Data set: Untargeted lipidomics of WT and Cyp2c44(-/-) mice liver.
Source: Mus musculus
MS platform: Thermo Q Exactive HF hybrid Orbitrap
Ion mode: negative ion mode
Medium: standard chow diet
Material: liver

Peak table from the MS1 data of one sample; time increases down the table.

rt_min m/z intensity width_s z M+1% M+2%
5.75 583.4215 4.2e5 7 1 52 -
5.75 625.4682 4.1e5 7 - - -
5.75 419.1933 3.8e5 6 - - -
5.75 495.3701 3.8e5 7 - - -
5.75 569.4062 3.8e5 16 1 31 -
5.75 387.2032 3.7e5 6 - - -
5.75 579.4269 3.7e5 7 - - -
5.75 481.3544 3.7e5 7 - - -
5.75 595.4217 3.6e5 7 1 35 -
5.75 623.4528 3.5e5 7 1 41 -
5.75 436.1118 3.5e5 4 - - -
5.75 527.3954 3.5e5 7 - - -
5.75 565.4112 3.5e5 7 - - -
5.75 611.4524 3.4e5 7 - - -
5.75 385.2605 3.4e5 6 - - -
5.75 311.2237 3.4e5 8 - - -
5.75 471.3700 3.4e5 12 - - -
5.75 507.4056 3.4e5 6 - - -
5.75 467.3383 3.4e5 6 - - -
5.75 255.0877 3.4e5 7 - - -
5.75 555.3895 3.2e5 7 - - -
5.75 890.4677 3.2e5 31 - - -
5.75 471.4058 3.2e5 6 - - -
5.75 479.3746 3.2e5 8 - - -
5.75 389.1827 3.1e5 7 - - -
5.75 609.4370 3.1e5 7 - - -
5.75 639.4476 3.0e5 7 1 52 -
5.75 485.3856 3.0e5 7 - - -
5.75 441.3229 3.0e5 6 - - -
5.75 357.1563 3.0e5 7 - - -
5.75 653.4633 2.9e5 7 - - -
5.75 503.3154 2.9e5 6 - - -
5.75 555.4269 2.9e5 7 - - -
5.75 509.4202 2.9e5 6 - - -
5.75 568.4300 2.9e5 7 - - -
5.75 431.1926 2.9e5 6 - - -
5.75 415.1984 2.9e5 7 - - -
5.75 537.3807 2.9e5 7 - - -
5.75 431.2291 2.8e5 7 - - -
5.75 477.2348 2.8e5 6 - - -
5.75 594.3407 2.8e5 7 - - -
5.75 461.2403 2.8e5 6 - - -
5.75 625.4307 2.8e5 7 - - -
5.75 641.4630 2.8e5 7 1 48 -
5.75 417.2141 2.7e5 6 - - -
5.75 639.4837 2.7e5 7 - - -
5.75 513.4171 2.7e5 6 - - -
5.75 371.1719 2.7e5 7 - - -
5.75 375.2032 2.7e5 6 - - -
5.75 681.4946 2.7e5 7 - - -
5.75 581.4064 2.6e5 8 - - -
5.75 549.4168 2.6e5 7 - - -
5.75 535.4011 2.5e5 7 - - -
5.75 433.2087 2.5e5 7 - - -
5.75 557.4063 2.5e5 6 - - -
5.75 622.3727 2.5e5 16 - - -
5.75 599.4527 2.5e5 7 - - -
5.75 445.2086 2.5e5 4 - - -
5.75 593.4426 2.5e5 7 - - -
5.75 551.3967 2.5e5 7 - - -
5.75 595.4582 2.5e5 7 - - -
5.75 667.4790 2.5e5 7 - - -
5.75 613.4315 2.5e5 7 - - -
5.75 447.2245 2.4e5 6 - - -
5.75 511.3668 2.4e5 7 - - -
5.75 417.1778 2.4e5 7 - - -
5.75 697.4894 2.4e5 7 - - -
5.75 329.1249 2.4e5 7 - - -
5.75 347.1359 2.3e5 7 - - -
5.75 385.2967 2.3e5 7 - - -
5.75 417.1386 2.3e5 4 - - -
5.75 669.4579 2.3e5 7 - - -
5.75 469.3922 2.3e5 7 - - -
5.75 607.4576 2.3e5 7 - - -
5.75 367.2861 2.3e5 6 - - -
5.75 565.4471 2.2e5 7 - - -
5.75 711.5053 2.2e5 7 - - -
5.75 491.3744 2.2e5 7 - - -
5.75 505.2664 2.1e5 4 - - -
5.75 327.1457 2.1e5 7 - - -
5.75 359.1356 2.1e5 7 - - -
5.75 475.2192 2.1e5 7 - - -
5.75 293.1789 2.1e5 4 - - -
5.75 445.2453 2.1e5 7 - - -
5.75 397.2964 2.0e5 7 - - -
5.75 665.4991 2.0e5 4 - - -
5.75 309.1733 2.0e5 6 - - -
5.75 377.1826 2.0e5 6 - - -
5.75 695.4740 2.0e5 10 - - -
5.75 655.4424 1.9e5 6 - - -
5.75 451.3800 1.9e5 8 - - -
5.75 683.5099 1.9e5 7 - - -
5.75 429.2134 1.9e5 7 - - -
5.75 453.3959 1.9e5 7 - - -
5.75 601.4330 1.9e5 6 - - -
5.75 447.1882 1.9e5 7 - - -
5.75 651.4832 1.9e5 6 - - -
5.75 213.0174 1.9e5 3 - - -
5.75 459.2241 1.9e5 7 - - -
5.75 391.1989 1.9e5 7 - - -
